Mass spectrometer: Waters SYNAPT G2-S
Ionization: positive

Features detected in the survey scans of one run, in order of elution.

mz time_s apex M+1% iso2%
194.940 589 1.2e2 - -
146.974 589 1.0e2 - -
209.011 590 1.8e2 - -
169.089 590 1.8e2 - -
429.088 590 1.2e2 - -
445.118 590 1.1e2 - -
205.158 591 2.3e2 - -
283.030 591 1.7e2 - -
164.080 591 1.1e2 - -
253.195 591 1.0e2 - -
259.893 592 3.0e2 - -
306.883 592 2.3e2 - -
135.117 592 1.1e2 - -
188.987 592 1.1e2 - -
268.903 592 1.0e2 - -
285.872 593 4.3e2 - -
248.899 593 4.0e2 - -
155.974 593 4.0e2 - -
192.960 593 3.9e2 - -
162.969 593 3.8e2 - -
316.797 593 3.3e2 - -
200.951 593 3.2e2 - -
194.117 593 3.2e2 - -
228.893 593 2.7e2 - -
192.941 593 2.5e2 - -
219.870 593 2.2e2 - -
262.860 593 1.7e2 - -
246.902 593 1.6e2 - -
173.869 593 1.6e2 - -
220.061 593 1.0e2 - -
293.105 594 1.8e2 - -
172.152 595 1.3e2 - -
177.163 595 1.1e2 - -
271.242 595 1.0e2 - -
256.263 597 1.1e2 - -
243.210 597 1.1e2 - -
299.082 597 1.1e2 - -
297.044 597 1.0e2 - -
195.175 597 8.5e1 - -
251.121 598 2.0e2 - -
145.065 598 1.4e2 - -
162.878 599 4.4e2 - -
132.958 599 4.2e2 - -
162.968 599 3.7e2 - -
197.890 599 3.5e2 - -
134.975 599 2.6e2 - -
290.886 599 2.0e2 - -
259.870 599 1.9e2 - -
234.863 599 1.1e2 - -
225.163 599 9.0e1 - -
287.889 600 2.0e2 - -
274.857 600 1.8e2 - -
134.060 601 1.8e2 - -
117.070 601 1.8e2 - -
171.100 601 1.2e2 - -
266.998 601 1.2e2 - -
221.116 601 1.1e2 - -
283.263 601 1.1e2 - -
229.235 601 1.1e2 - -
149.133 601 9.2e1 - -
163.148 601 9.1e1 - -
220.179 602 3.3e2 - -
145.101 602 2.1e2 - -
269.226 602 1.7e2 - -
279.157 602 1.4e2 - -
237.163 602 1.3e2 - -
175.148 602 1.1e2 - -
237.221 602 1.0e2 - -
136.021 602 9.7e1 - -
203.085 603 2.0e2 - -
209.012 603 1.6e2 - -
257.226 603 1.4e2 - -
221.152 603 1.4e2 - -
272.266 603 1.4e2 - -
193.122 603 1.3e2 - -
364.850 603 1.2e2 - -
158.154 603 9.8e1 - -
129.069 603 9.1e1 - -
193.101 603 8.5e1 - -
147.117 603 8.3e1 - -
295.242 603 8.3e1 - -
301.288 603 8.2e1 - -
134.067 603 8.2e1 - -
192.980 605 1.2e2 - -
283.033 606 1.7e2 - -
149.096 606 8.8e1 - -
294.109 606 8.5e1 - -
207.172 606 8.2e1 - -
203.106 607 1.5e2 - -
429.088 607 1.5e2 - -
188.129 607 1.2e2 - -
265.253 607 1.1e2 - -
372.102 608 1.7e2 - -
391.278 608 1.5e2 - -
285.258 608 1.4e2 - -
301.057 608 1.3e2 - -
279.259 608 1.1e2 - -
241.195 608 1.0e2 - -
281.226 608 1.0e2 - -
180.887 610 4.1e2 - -
209.164 610 2.6e2 - -
148.977 610 2.2e2 - -
130.942 611 1.3e2 - -
207.032 612 2.1e2 - -
221.130 612 1.4e2 - -
215.200 612 1.2e2 - -
185.132 612 1.0e2 - -
200.201 612 8.7e1 - -
191.105 612 8.4e1 - -
371.099 613 3.6e2 - -
283.048 613 3.1e2 - -
300.061 613 2.0e2 - -
298.082 613 1.7e2 - -
356.070 613 1.6e2 - -
445.116 613 1.2e2 - -
173.153 613 8.6e1 - -
223.148 613 8.5e1 - -
282.221 614 1.7e2 - -
173.096 614 1.2e2 - -
300.300 614 1.2e2 - -
132.045 614 1.1e2 - -
268.978 614 9.2e1 - -
265.249 614 8.7e1 - -
113.132 614 8.7e1 - -
155.974 615 4.2e2 - -
275.889 615 3.2e2 - -
134.974 615 2.7e2 - -
276.893 615 2.2e2 - -
190.964 615 1.8e2 - -
198.910 616 2.7e2 - -
166.946 616 2.1e2 - -
152.953 616 1.6e2 - -
274.855 616 1.6e2 - -
260.897 616 1.4e2 - -
194.867 616 1.1e2 - -
220.882 616 1.0e2 - -
413.263 616 9.6e1 - -
279.163 616 8.6e1 - -
255.210 617 1.7e2 - -
203.180 617 1.6e2 - -
147.080 617 1.2e2 - -
203.142 619 2.0e2 - -
290.853 620 1.8e2 - -
206.887 620 1.7e2 - -
204.945 620 1.6e2 - -
164.079 620 1.0e2 - -
314.854 621 4.0e2 - -
202.894 621 3.6e2 - -
200.950 621 3.4e2 - -
224.128 621 3.2e2 - -
162.878 621 3.0e2 - -
317.049 621 2.8e2 - -
258.886 621 2.7e2 - -
194.925 621 2.6e2 - -
258.864 621 2.5e2 - -
148.976 621 2.5e2 - -
363.790 621 2.1e2 - -
464.721 621 2.1e2 - -
292.886 621 1.9e2 - -
270.885 621 1.9e2 - -
220.934 621 1.9e2 - -
254.869 621 1.7e2 - -
200.878 621 1.6e2 - -
196.931 621 1.5e2 - -
189.864 621 1.4e2 - -
117.959 621 9.0e1 - -
174.950 622 2.6e2 - -
175.130 622 1.1e2 - -
347.871 622 8.3e1 - -
372.099 623 2.0e2 - -
209.012 623 1.4e2 - -
283.029 624 1.5e2 - -
256.263 624 1.3e2 - -
259.241 624 1.2e2 - -
239.179 624 1.1e2 - -
123.116 624 1.0e2 - -
373.098 624 8.9e1 - -
105.070 624 8.7e1 - -
206.958 625 1.5e2 - -
350.873 625 1.4e2 - -
271.242 625 1.3e2 - -
221.133 625 1.0e2 - -
253.196 625 9.8e1 - -
183.117 625 9.1e1 - -
162.968 626 4.3e2 - -
197.890 626 3.5e2 - -
192.978 626 1.5e2 - -
206.904 626 1.4e2 - -
156.431 626 1.1e2 - -
136.990 628 1.2e2 - -
164.985 628 1.0e2 - -
225.042 629 3.0e2 - -
298.081 629 1.9e2 - -
213.160 629 1.8e2 - -
225.060 629 1.3e2 - -
160.120 629 1.2e2 - -
191.106 629 1.2e2 - -
202.077 629 9.2e1 - -
199.148 629 9.0e1 - -
135.080 629 8.8e1 - -
267.210 629 8.4e1 - -
123.055 629 8.1e1 - -
277.077 630 2.2e2 - -
201.046 630 2.2e2 - -
295.242 630 1.4e2 - -
121.028 630 1.2e2 - -
276.854 630 1.1e2 - -
203.085 630 9.8e1 - -
176.984 631 1.4e2 - -
279.158 631 9.3e1 - -
243.210 631 8.9e1 - -
185.893 632 4.3e2 - -
194.117 632 2.8e2 - -
217.102 632 1.7e2 - -
182.914 632 1.3e2 - -
286.877 632 9.0e1 - -
166.945 632 8.8e1 - -
188.894 632 8.1e1 - -
316.797 633 4.3e2 - -
235.870 633 2.9e2 - -
228.892 633 2.4e2 - -
174.900 633 2.3e2 - -
290.887 633 2.3e2 - -
204.946 633 2.1e2 - -
208.913 633 2.0e2 - -
161.870 633 2.0e2 - -
294.883 633 2.0e2 - -
214.895 633 2.0e2 - -
193.907 633 2.0e2 - -
182.961 633 1.9e2 - -
363.788 633 1.9e2 - -
290.851 633 1.8e2 - -
189.945 633 1.8e2 - -
268.851 633 1.6e2 - -
249.908 633 1.3e2 - -
229.235 634 1.1e2 - -
356.069 635 1.6e2 - -
255.210 635 1.1e2 - -
116.964 636 3.5e2 - -
150.968 636 3.0e2 - -
145.990 636 2.7e2 - -
118.979 636 2.3e2 - -
178.893 636 1.7e2 - -
130.943 636 1.6e2 - -
150.112 636 1.6e2 - -
364.851 636 1.6e2 - -
143.860 636 1.2e2 - -
207.876 636 1.2e2 - -
212.949 636 1.2e2 - -
120.958 636 1.0e2 - -
116.972 637 4.3e2 - -
162.878 637 4.2e2 - -
202.894 637 4.0e2 - -
118.943 637 3.9e2 - -
258.885 637 3.7e2 - -
144.867 637 3.7e2 - -
265.873 637 3.7e2 - -
194.117 637 3.5e2 - -
170.866 637 3.5e2 - -
224.927 637 3.4e2 - -
217.861 637 3.3e2 - -
209.164 637 2.9e2 - -
118.967 637 2.6e2 - -
108.958 637 2.6e2 - -
284.893 637 2.6e2 - -
396.771 637 2.5e2 - -
177.865 637 2.4e2 - -
276.894 637 2.4e2 - -
277.880 637 2.4e2 - -
204.887 637 2.3e2 - -
104.963 637 2.2e2 - -
176.947 637 2.2e2 - -
222.112 637 2.2e2 - -
202.940 637 2.1e2 - -
320.793 637 2.1e2 - -
220.934 637 2.1e2 - -
249.885 637 1.8e2 - -
176.915 637 1.8e2 - -
160.862 637 1.5e2 - -
154.942 637 1.4e2 - -
220.882 637 1.4e2 - -
146.905 637 1.2e2 - -
262.893 638 3.3e2 - -
136.954 638 2.6e2 - -
320.862 638 2.1e2 - -
306.881 638 2.0e2 - -
350.871 638 1.9e2 - -
141.070 638 9.7e1 - -
119.085 640 3.9e2 - -
301.059 640 1.2e2 - -
203.085 641 2.4e2 - -
257.226 641 1.9e2 - -
175.131 641 1.1e2 - -
221.153 641 1.1e2 - -
201.164 641 1.0e2 - -
147.116 641 9.5e1 - -
241.196 641 9.1e1 - -
300.062 642 2.0e2 - -
178.872 642 1.8e2 - -
189.864 642 1.3e2 - -
135.080 642 8.6e1 - -
297.044 642 8.3e1 - -
241.884 643 4.0e2 - -
224.128 643 3.8e2 - -
130.966 643 3.7e2 - -
194.117 643 3.4e2 - -
220.906 643 3.1e2 - -
194.925 643 3.1e2 - -
137.964 643 2.7e2 - -
186.898 643 2.5e2 - -
246.902 643 2.3e2 - -
200.878 643 2.0e2 - -
175.919 643 1.9e2 - -
176.916 643 1.9e2 - -
268.867 643 1.2e2 - -
245.866 644 4.3e2 - -
224.927 644 4.2e2 - -
152.903 644 4.0e2 - -
266.875 644 3.5e2 - -
302.819 644 3.3e2 - -
285.873 644 3.3e2 - -
170.867 644 3.1e2 - -
464.719 644 3.0e2 - -
363.788 644 2.8e2 - -
259.893 644 2.6e2 - -
279.835 644 2.4e2 - -
188.988 644 1.6e2 - -
210.951 644 1.6e2 - -
294.849 644 1.5e2 - -
193.907 644 1.4e2 - -
222.900 644 1.3e2 - -
312.861 644 1.2e2 - -
152.930 644 1.1e2 - -
188.130 645 1.1e2 - -
130.032 646 1.6e2 - -
134.060 646 1.6e2 - -
237.220 646 1.1e2 - -
292.867 647 3.4e2 - -
276.892 647 2.4e2 - -
303.882 647 2.2e2 - -
201.046 647 2.2e2 - -
336.893 647 1.8e2 - -
230.868 647 1.8e2 - -
331.878 647 1.8e2 - -
128.951 647 1.4e2 - -
271.240 647 1.2e2 - -
176.999 647 9.5e1 - -
155.974 648 3.8e2 - -
127.979 648 3.6e2 - -
194.117 648 3.4e2 - -
139.964 648 2.9e2 - -
185.893 648 2.7e2 - -
260.878 648 2.2e2 - -
274.858 648 2.2e2 - -
160.973 648 1.9e2 - -
183.114 649 8.8e1 - -
205.157 650 2.5e2 - -
187.148 650 1.6e2 - -
297.259 650 1.3e2 - -
279.235 650 9.5e1 - -
178.131 651 3.5e2 - -
173.132 651 2.2e2 - -
282.221 651 2.0e2 - -
372.101 651 1.9e2 - -
203.143 651 1.7e2 - -
220.112 651 1.4e2 - -
173.095 651 1.1e2 - -
257.225 651 1.1e2 - -
339.363 651 8.4e1 - -
227.022 652 1.2e2 - -
334.878 652 1.0e2 - -
143.085 652 9.6e1 - -
173.155 652 9.4e1 - -
135.117 652 9.1e1 - -
118.942 654 4.1e2 - -
285.257 654 1.4e2 - -
248.877 655 1.9e2 - -
177.864 655 1.6e2 - -
350.872 655 1.6e2 - -
176.916 655 1.6e2 - -
429.090 655 1.2e2 - -
150.992 655 7.9e1 - -
283.030 656 1.9e2 - -
225.059 656 1.4e2 - -
241.196 656 1.2e2 - -
221.132 656 1.2e2 - -
189.163 656 9.4e1 - -
251.178 656 9.1e1 - -
223.147 656 8.8e1 - -
133.101 657 2.6e2 - -
221.154 657 1.2e2 - -
373.098 657 1.1e2 - -
229.236 657 1.1e2 - -
215.199 657 8.5e1 - -
134.974 658 4.1e2 - -
171.099 658 1.5e2 - -
135.081 658 1.4e2 - -
183.095 658 1.4e2 - -
199.148 658 1.2e2 - -
178.872 658 1.1e2 - -
